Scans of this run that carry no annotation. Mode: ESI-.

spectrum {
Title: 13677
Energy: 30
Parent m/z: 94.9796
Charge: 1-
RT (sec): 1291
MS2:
76.9690(100.00)
94.9796(29.32)
}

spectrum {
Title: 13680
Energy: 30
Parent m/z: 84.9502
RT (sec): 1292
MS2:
68.9553(3.87)
84.9502(100.00)
}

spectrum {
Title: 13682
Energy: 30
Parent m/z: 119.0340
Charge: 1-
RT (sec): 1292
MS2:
83.0223(57.28)
85.8807(68.70)
94.0285(100.00)
97.0326(77.44)
}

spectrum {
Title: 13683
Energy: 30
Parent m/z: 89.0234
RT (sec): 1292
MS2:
52.9859(1.43)
71.0129(1.50)
87.0080(2.70)
89.0234(100.00)
}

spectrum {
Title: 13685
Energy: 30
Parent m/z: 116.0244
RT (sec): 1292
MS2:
65.0134(1.69)
89.0134(10.41)
116.0244(100.00)
}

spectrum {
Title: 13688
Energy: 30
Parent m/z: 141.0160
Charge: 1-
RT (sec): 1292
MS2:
50.2620(19.37)
51.6967(19.12)
59.0127(100.00)
62.0001(22.34)
70.1835(21.19)
82.7655(20.19)
95.6901(18.96)
107.2998(19.71)
123.4998(21.02)
127.0948(24.79)
130.3539(23.62)
}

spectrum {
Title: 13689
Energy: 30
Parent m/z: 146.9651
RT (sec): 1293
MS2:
50.1742(12.33)
51.4612(11.71)
55.4030(12.01)
55.7274(12.05)
61.9873(100.00)
81.7418(13.50)
84.4590(13.00)
85.5773(12.45)
95.8853(14.66)
105.1242(12.61)
124.3541(13.35)
}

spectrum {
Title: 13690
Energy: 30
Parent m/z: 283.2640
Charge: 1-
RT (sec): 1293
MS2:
283.2643(100.00)
}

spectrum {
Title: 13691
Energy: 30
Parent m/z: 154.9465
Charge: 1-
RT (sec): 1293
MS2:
59.0127(100.00)
154.9466(15.80)
}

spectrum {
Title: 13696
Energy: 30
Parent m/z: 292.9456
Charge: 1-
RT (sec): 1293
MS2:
232.9245(20.56)
274.8809(100.00)
}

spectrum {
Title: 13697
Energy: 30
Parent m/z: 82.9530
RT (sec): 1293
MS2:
66.9582(3.71)
82.9532(100.00)
}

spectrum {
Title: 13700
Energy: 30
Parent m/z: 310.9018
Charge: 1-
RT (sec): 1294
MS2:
274.8807(100.00)
292.8913(58.69)
}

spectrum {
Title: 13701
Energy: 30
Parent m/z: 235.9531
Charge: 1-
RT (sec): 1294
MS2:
61.9872(100.00)
}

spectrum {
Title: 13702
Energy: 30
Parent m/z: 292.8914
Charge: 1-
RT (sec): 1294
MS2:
232.9244(19.65)
274.8808(100.00)
292.8914(25.27)
}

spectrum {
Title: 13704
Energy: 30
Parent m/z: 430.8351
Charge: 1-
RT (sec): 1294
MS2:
412.8250(100.00)
}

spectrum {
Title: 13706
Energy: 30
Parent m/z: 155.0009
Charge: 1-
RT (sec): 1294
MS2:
59.0127(100.00)
}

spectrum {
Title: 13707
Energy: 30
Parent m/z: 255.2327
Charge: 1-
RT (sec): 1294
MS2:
154.9465(4.68)
172.9572(4.74)
194.9395(0.73)
255.2329(100.00)
}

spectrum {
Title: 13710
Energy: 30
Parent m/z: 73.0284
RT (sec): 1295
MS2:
72.9921(1.43)
73.0285(100.00)
}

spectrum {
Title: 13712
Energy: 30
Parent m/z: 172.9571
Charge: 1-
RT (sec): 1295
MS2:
154.9465(100.00)
172.9572(13.55)
}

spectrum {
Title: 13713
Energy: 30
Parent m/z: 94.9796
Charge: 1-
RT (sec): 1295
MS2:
76.9691(100.00)
94.9797(31.81)
}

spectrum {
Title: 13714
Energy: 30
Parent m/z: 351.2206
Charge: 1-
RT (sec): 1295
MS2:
116.9275(50.83)
255.2327(100.00)
274.8804(22.86)
275.8780(4.84)
292.8912(21.72)
314.8732(10.24)
332.8443(7.48)
}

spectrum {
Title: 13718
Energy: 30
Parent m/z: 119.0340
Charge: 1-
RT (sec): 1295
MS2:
56.0212(80.91)
57.1366(75.68)
61.9874(84.77)
67.7066(100.00)
67.7232(93.12)
90.2781(91.55)
}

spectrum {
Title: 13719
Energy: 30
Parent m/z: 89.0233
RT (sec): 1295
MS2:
51.0794(1.17)
71.0128(2.85)
87.0077(2.23)
89.0234(100.00)
}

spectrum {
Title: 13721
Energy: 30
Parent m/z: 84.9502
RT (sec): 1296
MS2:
68.9551(3.44)
84.9501(100.00)
}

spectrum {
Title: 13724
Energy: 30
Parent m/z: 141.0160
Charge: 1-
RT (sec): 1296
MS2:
59.0127(100.00)
83.1948(20.48)
85.2520(21.57)
102.4139(22.23)
105.9121(22.02)
106.7940(22.24)
119.5730(22.08)
121.5229(23.25)
}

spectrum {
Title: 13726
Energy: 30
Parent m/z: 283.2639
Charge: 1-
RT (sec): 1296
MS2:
283.2641(100.00)
}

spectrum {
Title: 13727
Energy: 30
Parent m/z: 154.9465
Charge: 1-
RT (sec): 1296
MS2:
59.0127(100.00)
154.9465(13.66)
}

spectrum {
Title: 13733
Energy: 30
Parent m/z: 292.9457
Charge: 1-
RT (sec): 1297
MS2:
232.9243(19.12)
274.8808(100.00)
}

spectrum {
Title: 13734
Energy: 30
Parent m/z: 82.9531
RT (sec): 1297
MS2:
66.9581(3.81)
82.9531(100.00)
}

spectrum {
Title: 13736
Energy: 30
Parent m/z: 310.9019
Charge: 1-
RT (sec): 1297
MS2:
274.8810(100.00)
292.8915(55.08)
}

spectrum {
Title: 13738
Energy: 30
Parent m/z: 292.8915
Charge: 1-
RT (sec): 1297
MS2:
232.9243(21.06)
274.8808(100.00)
292.8914(26.39)
}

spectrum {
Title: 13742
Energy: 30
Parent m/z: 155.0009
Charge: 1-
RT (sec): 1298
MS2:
59.0128(100.00)
}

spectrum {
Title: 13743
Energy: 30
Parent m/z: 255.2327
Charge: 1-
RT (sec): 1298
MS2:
154.9465(3.98)
172.9572(4.83)
194.9393(0.53)
255.2328(100.00)
}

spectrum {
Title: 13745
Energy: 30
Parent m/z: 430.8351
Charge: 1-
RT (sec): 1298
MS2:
412.8250(100.00)
}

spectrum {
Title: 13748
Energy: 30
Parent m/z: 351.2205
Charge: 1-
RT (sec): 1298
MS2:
116.9276(41.41)
255.2327(100.00)
274.8810(19.89)
292.8907(18.86)
314.8733(7.54)
332.8449(5.49)
}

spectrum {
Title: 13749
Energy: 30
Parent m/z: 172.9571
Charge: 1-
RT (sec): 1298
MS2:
154.9465(100.00)
172.9572(12.88)
}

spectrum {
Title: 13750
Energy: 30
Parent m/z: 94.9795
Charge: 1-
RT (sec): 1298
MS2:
76.9689(100.00)
94.9796(32.23)
}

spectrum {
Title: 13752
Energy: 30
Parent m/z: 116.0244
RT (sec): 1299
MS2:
51.0159(0.91)
60.9997(0.86)
65.0133(2.69)
89.0134(9.83)
97.9090(0.99)
99.9249(1.45)
116.0244(100.00)
}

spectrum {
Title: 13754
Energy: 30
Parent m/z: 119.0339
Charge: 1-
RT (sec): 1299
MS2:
57.3941(88.38)
61.4506(88.96)
83.1699(86.57)
89.9192(90.23)
104.2612(100.00)
}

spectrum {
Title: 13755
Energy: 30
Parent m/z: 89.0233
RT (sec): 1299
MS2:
71.0127(1.31)
71.9544(1.20)
87.0076(2.53)
89.0234(100.00)
}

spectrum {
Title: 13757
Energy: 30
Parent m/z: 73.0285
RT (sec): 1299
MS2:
72.9878(1.27)
72.9921(0.87)
73.0284(100.00)
}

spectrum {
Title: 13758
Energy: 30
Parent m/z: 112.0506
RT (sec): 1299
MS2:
61.0022(1.26)
68.9947(4.04)
85.8852(1.23)
112.0507(100.00)
}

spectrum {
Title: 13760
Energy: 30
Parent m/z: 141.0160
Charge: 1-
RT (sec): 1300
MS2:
59.0127(100.00)
70.0543(25.29)
72.9775(27.64)
83.8647(26.66)
120.9998(30.57)
}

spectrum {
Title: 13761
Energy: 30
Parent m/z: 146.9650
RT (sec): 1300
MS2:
59.5247(11.72)
61.9872(100.00)
72.4838(11.62)
79.2342(11.13)
107.7997(13.46)
110.1825(11.66)
122.1087(12.35)
138.4783(12.36)
}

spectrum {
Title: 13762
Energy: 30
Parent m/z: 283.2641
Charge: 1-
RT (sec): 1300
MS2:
283.2641(100.00)
}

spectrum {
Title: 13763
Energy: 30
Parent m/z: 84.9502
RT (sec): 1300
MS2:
68.9552(3.32)
84.9502(100.00)
}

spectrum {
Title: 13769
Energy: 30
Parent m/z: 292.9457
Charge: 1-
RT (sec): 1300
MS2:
232.9243(19.18)
274.8807(100.00)
}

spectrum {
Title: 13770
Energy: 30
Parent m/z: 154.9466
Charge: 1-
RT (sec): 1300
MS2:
59.0127(100.00)
154.9465(11.98)
}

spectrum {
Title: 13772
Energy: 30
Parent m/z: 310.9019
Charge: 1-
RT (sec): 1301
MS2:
274.8808(100.00)
292.8913(56.01)
}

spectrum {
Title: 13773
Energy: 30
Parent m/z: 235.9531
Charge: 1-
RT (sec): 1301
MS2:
61.9873(100.00)
}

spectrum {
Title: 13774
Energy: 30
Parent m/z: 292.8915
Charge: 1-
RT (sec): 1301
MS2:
232.9244(19.97)
274.8809(100.00)
292.8914(24.80)
}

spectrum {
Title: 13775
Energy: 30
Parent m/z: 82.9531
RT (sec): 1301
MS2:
66.9581(3.93)
82.9531(100.00)
}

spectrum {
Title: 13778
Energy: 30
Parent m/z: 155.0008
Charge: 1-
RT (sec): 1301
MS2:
59.0127(100.00)
}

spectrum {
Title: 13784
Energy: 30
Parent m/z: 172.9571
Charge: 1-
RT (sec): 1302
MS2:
154.9465(100.00)
172.9572(13.93)
}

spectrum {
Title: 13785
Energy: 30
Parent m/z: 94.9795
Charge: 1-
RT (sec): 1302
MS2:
76.9690(100.00)
94.9796(30.32)
}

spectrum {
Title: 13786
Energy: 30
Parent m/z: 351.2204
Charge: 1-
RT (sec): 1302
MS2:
116.9275(45.19)
121.1058(4.17)
255.2329(100.00)
269.2134(4.87)
274.8808(23.41)
292.8919(18.01)
314.8731(4.30)
332.8475(5.02)
}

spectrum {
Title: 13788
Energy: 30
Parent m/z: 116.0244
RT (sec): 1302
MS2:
51.0308(0.71)
65.0135(2.21)
89.0136(8.98)
104.1018(0.96)
116.0244(100.00)
}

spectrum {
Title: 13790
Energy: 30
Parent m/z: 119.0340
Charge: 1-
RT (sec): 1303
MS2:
51.1970(81.25)
58.7399(68.70)
59.6335(78.08)
61.9873(67.72)
73.0400(71.73)
77.5309(75.73)
77.5335(74.46)
85.8837(100.00)
89.6265(73.68)
96.2576(81.59)
107.2800(73.83)
114.3448(82.91)
}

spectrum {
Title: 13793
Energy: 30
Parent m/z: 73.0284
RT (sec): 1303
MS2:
66.8890(0.61)
73.0285(100.00)
}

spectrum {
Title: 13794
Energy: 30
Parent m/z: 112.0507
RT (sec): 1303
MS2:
51.2766(1.18)
68.9946(4.69)
71.8122(1.27)
82.2885(1.20)
104.5260(1.13)
112.0506(100.00)
}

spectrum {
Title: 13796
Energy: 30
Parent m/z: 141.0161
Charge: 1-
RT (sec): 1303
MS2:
59.0127(100.00)
68.8140(16.16)
69.8532(15.37)
77.5080(21.84)
89.3467(17.71)
95.6911(17.60)
137.4376(16.56)
}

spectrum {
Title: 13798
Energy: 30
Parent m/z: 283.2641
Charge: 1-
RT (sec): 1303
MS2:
283.2642(100.00)
}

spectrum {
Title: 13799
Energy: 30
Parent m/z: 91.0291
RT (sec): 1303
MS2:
50.0025(7.45)
53.0792(0.51)
57.0727(0.54)
64.0182(2.63)
91.0292(100.00)
}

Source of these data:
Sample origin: Mus musculus
MS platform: Thermo Q Exactive HF-X Orbitrap
Preparation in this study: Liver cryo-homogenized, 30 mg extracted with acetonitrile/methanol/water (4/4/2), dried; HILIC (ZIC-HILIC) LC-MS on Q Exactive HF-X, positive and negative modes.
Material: Liver
Treatment: fed (control)
Method: HILIC negative mode
Extract: acetonitrile/methanol/water 4/4/2
Genotype: wild type
Dataset: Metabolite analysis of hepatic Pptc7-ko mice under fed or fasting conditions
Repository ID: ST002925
